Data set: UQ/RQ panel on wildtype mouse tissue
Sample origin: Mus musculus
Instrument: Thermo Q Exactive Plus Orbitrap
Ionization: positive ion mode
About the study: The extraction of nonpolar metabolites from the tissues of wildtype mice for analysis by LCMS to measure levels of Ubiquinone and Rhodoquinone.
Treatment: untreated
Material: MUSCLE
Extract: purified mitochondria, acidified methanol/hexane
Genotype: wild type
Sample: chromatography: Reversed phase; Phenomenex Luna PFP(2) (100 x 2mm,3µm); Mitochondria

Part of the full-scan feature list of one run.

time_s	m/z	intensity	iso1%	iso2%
302	819.696	1.6e4	-	-
302	656.524	5.2e4	-	-
302	762.559	4.1e4	-	-
302	725.556	3.9e4	-	-
302	821.726	3.4e4	-	-
302	749.557	3.3e4	-	-
302	789.601	3.0e4	-	-
302	951.700	2.9e4	-	-
302	806.731	2.6e4	-	-
302	952.727	2.5e4	-	-
302	654.628	2.1e4	-	-
302	689.628	1.3e4	-	-
303	828.653	5.3e4	-	-
303	813.586	4.1e4	-	-
303	784.673	4.0e4	-	-
303	856.707	3.1e4	-	-
303	734.706	2.8e4	-	-
303	834.752	2.6e4	-	-
303	748.545	2.4e4	-	-
303	654.641	2.3e4	-	-
303	866.721	2.1e4	-	-
303	758.680	1.8e4	-	-
303	748.685	1.7e4	-	-
303	861.753	1.4e4	-	-
303	815.634	4.9e4	-	-
303	732.675	4.5e4	65	-
303	833.584	4.4e4	38	-
303	902.701	4.2e4	-	-
303	755.651	3.2e4	-	-
303	633.623	3.2e4	-	-
303	940.777	3.0e4	-	-
303	834.224	2.7e4	-	-
303	835.225	2.4e4	72	39
303	864.773	2.3e4	-	-
303	699.579	1.7e4	-	-
303	845.707	1.4e4	-	-
303	627.572	1.3e4	-	-
303	980.811	1.3e4	-	-
304	947.683	3.9e4	-	-
304	946.733	2.8e4	-	-
304	855.177	2.4e4	-	-
304	964.806	2.0e4	-	-
305	667.521	4.2e4	49	-
305	753.514	2.1e4	-	-
305	994.757	4.5e4	66	-
305	907.680	4.1e4	-	-
305	842.693	3.4e4	-	-
305	908.699	2.9e4	-	-
305	642.508	2.5e4	-	-
305	924.765	2.4e4	-	-
305	791.560	2.1e4	-	-
305	958.791	2.0e4	-	-
305	732.500	1.9e4	-	-
305	601.466	1.8e4	-	-
305	763.563	1.8e4	-	-
305	877.733	1.7e4	-	-
305	999.708	1.6e4	-	-
305	704.649	1.3e4	-	-
306	973.690	4.6e4	66	-
306	903.748	3.5e4	-	-
306	786.646	3.3e4	-	-
306	884.198	2.7e4	-	-
306	790.732	2.2e4	-	-
306	724.681	2.0e4	-	-
306	706.505	1.6e4	-	-
306	629.503	1.6e4	-	-
306	789.619	1.6e4	-	-
306	812.528	1.4e4	-	-
306	875.660	1.2e4	-	-
307	933.681	3.1e4	-	-
307	722.671	2.9e4	44	-
307	657.592	2.5e4	-	-
307	954.768	2.3e4	-	-
307	913.220	2.1e4	-	-
307	659.605	1.7e4	-	-
307	720.541	2.5e4	-	-
307	766.681	2.2e4	-	-
307	706.517	1.7e4	-	-
307	751.701	1.3e4	-	-
307	723.037	1.2e4	-	-
308	708.632	4.0e4	55	-
308	644.602	2.7e4	58	-
308	729.545	1.8e4	-	-
308	793.581	1.8e4	-	-
308	777.584	1.8e4	-	-
308	710.640	1.6e4	-	-
308	910.736	5.2e4	-	-
308	785.629	4.0e4	-	-
308	832.717	3.2e4	56	-
308	713.580	3.1e4	71	-
308	901.704	2.6e4	-	-
308	775.577	2.4e4	-	-
308	687.426	2.1e4	-	-
308	796.680	1.8e4	-	-
308	846.752	1.5e4	-	-
308	609.597	1.5e4	-	-
308	626.594	1.2e4	-	-
309	606.621	5.3e4	29	-
309	780.689	3.1e4	66	-
309	807.705	2.3e4	-	-
